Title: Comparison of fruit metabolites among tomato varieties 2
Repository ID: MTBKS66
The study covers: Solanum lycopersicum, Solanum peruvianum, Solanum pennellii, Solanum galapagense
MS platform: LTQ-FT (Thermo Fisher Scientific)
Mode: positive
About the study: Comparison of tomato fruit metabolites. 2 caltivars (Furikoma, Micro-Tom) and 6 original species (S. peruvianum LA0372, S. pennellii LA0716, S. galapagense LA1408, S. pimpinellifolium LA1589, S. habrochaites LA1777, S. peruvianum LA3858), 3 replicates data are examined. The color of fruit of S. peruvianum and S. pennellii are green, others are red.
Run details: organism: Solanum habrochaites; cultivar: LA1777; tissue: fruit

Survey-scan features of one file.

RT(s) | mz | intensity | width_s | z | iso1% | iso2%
1372 | 415.233 | 2.0e4 | 9 | - | - | -
1372 | 381.036 | 1.6e4 | 7 | - | - | -
1373 | 1103.954 | 3.8e4 | 6 | 2 | 73 | -
1373 | 1495.776 | 9.3e3 | 14 | - | - | -
1375 | 457.208 | 3.0e4 | 8 | - | - | -
1375 | 611.288 | 2.5e4 | 151 | - | - | -
1375 | 199.029 | 1.2e4 | 29 | - | - | -
1377 | 737.324 | 4.8e4 | 8 | - | - | -
1377 | 224.186 | 1.5e4 | 64 | - | - | -
1377 | 431.228 | 1.2e4 | 26 | - | - | -
1379 | 557.260 | 2.5e4 | 10 | - | - | -
1379 | 294.264 | 1.0e4 | 14 | - | - | -
1381 | 565.119 | 4.1e4 | 8 | - | - | -
1381 | 519.150 | 4.0e4 | 10 | - | - | -
1381 | 661.271 | 1.9e4 | 10 | - | - | -
1381 | 499.217 | 1.9e4 | 10 | - | - | -
1383 | 540.938 | 8.2e3 | 18 | - | - | -
1385 | 377.042 | 6.0e4 | 34 | - | - | -
1385 | 810.900 | 2.5e4 | 33 | - | - | -
1387 | 1160.030 | 4.9e4 | 12 | - | - | -
1387 | 1160.494 | 4.1e4 | 10 | 2 | 85 | -
1387 | 491.155 | 2.9e4 | 8 | - | - | -
1387 | 1160.245 | 2.7e4 | 6 | 2 | 125 | -
1387 | 381.036 | 1.9e4 | 38 | - | - | -
1387 | 928.827 | 1.6e4 | 8 | - | - | -
1387 | 239.212 | 1.5e4 | 30 | - | - | -
1387 | 143.118 | 1.4e4 | 22 | - | - | -
1387 | 382.029 | 1.3e4 | 27 | - | - | -
1389 | 266.233 | 3.6e4 | 37 | - | - | -
1389 | 539.619 | 1.4e4 | 14 | - | - | -
1389 | 810.878 | 9.4e3 | 26 | - | - | -
1389 | 812.420 | 9.1e3 | 26 | - | - | -
1389 | 1118.686 | 6.7e3 | 12 | - | - | -
1391 | 592.296 | 1.0e4 | 10 | - | - | -
1391 | 252.217 | 6.7e3 | 10 | - | - | -
1393 | 501.233 | 3.5e4 | 10 | - | - | -
1393 | 810.935 | 1.1e4 | 22 | - | - | -
1395 | 395.205 | 3.8e4 | 8 | - | - | -
1395 | 233.153 | 3.4e4 | 6 | - | - | -
1395 | 541.281 | 1.3e4 | 10 | - | - | -
1397 | 1016.522 | 2.0e4 | 10 | - | - | -
1399 | 575.270 | 5.4e4 | 14 | - | - | -
1399 | 413.215 | 3.1e4 | 16 | - | - | -
1399 | 430.239 | 2.9e4 | 8 | - | - | -
1399 | 575.259 | 1.2e4 | 10 | - | - | -
1399 | 1120.729 | 1.0e4 | 18 | - | - | -
1401 | 142.098 | 6.3e4 | 8 | - | - | -
1401 | 195.088 | 1.2e4 | 37 | - | - | -
1401 | 379.035 | 9.0e3 | 16 | - | - | -
1403 | 236.184 | 5.2e4 | 12 | - | - | -
1403 | 643.261 | 4.9e4 | 8 | - | - | -
1403 | 274.180 | 4.6e4 | 12 | - | - | -
1403 | 481.200 | 2.3e4 | 6 | - | - | -
1403 | 1495.761 | 1.4e4 | 16 | - | - | -
1403 | 143.118 | 1.1e4 | 39 | - | - | -
1403 | 266.229 | 4.2e3 | 21 | - | - | -
1405 | 661.259 | 3.0e4 | 8 | 1 | 27 | -
1405 | 787.210 | 2.7e4 | 10 | - | - | -
1405 | 380.028 | 2.3e4 | 70 | - | - | -
1405 | 380.041 | 5.6e3 | 16 | - | - | -
1407 | 236.184 | 4.7e4 | 6 | - | - | -
1407 | 521.158 | 2.5e4 | 8 | - | - | -
1407 | 379.043 | 5.8e3 | 12 | - | - | -
1407 | 469.347 | 5.3e3 | 10 | - | - | -
1411 | 457.207 | 1.5e4 | 8 | - | - | -
1411 | 612.209 | 7.9e3 | 31 | - | - | -
1411 | 235.175 | 6.9e3 | 60 | - | - | -
1413 | 379.039 | 6.3e4 | 176 | - | - | -
1413 | 142.098 | 6.1e4 | 10 | - | - | -
1413 | 236.184 | 5.0e4 | 31 | - | - | -
1413 | 757.198 | 4.6e4 | 12 | - | - | -
1413 | 541.281 | 2.0e4 | 53 | - | - | -
1413 | 861.319 | 1.5e4 | 14 | - | - | -
1415 | 239.212 | 1.3e4 | 14 | - | - | -
1418 | 583.296 | 3.2e4 | 8 | - | - | -
1418 | 591.244 | 2.6e4 | 6 | - | - | -
1418 | 199.029 | 1.0e4 | 33 | - | - | -
1420 | 343.102 | 2.2e4 | 8 | - | - | -
1420 | 309.998 | 1.4e4 | 82 | - | - | -
1422 | 595.275 | 5.9e4 | 8 | - | - | -
1422 | 236.114 | 8.7e3 | 23 | - | - | -
1424 | 377.041 | 6.4e4 | 43 | - | - | -
1424 | 266.233 | 3.7e4 | 29 | - | - | -
1424 | 501.226 | 1.6e4 | 12 | - | - | -
1424 | 380.042 | 7.2e3 | 37 | - | - | -
1426 | 431.227 | 3.8e4 | 8 | - | - | -
1426 | 379.042 | 6.9e3 | 8 | - | - | -
1428 | 249.206 | 3.1e4 | 31 | - | - | -
1428 | 381.035 | 1.9e4 | 19 | - | - | -
1428 | 413.217 | 1.8e4 | 23 | - | - | -
1428 | 540.938 | 7.5e3 | 45 | - | - | -
1430 | 412.203 | 2.2e4 | 10 | - | - | -
1432 | 142.098 | 6.5e4 | 8 | - | - | -
1432 | 343.102 | 4.9e4 | 6 | - | - | -
1432 | 519.150 | 2.9e4 | 6 | - | - | -
1432 | 143.118 | 1.3e4 | 12 | - | - | -
1432 | 379.034 | 9.4e3 | 20 | - | - | -
1432 | 1120.729 | 9.2e3 | 41 | - | - | -
1432 | 812.419 | 8.0e3 | 29 | - | - | -
1432 | 378.046 | 6.4e3 | 37 | - | - | -
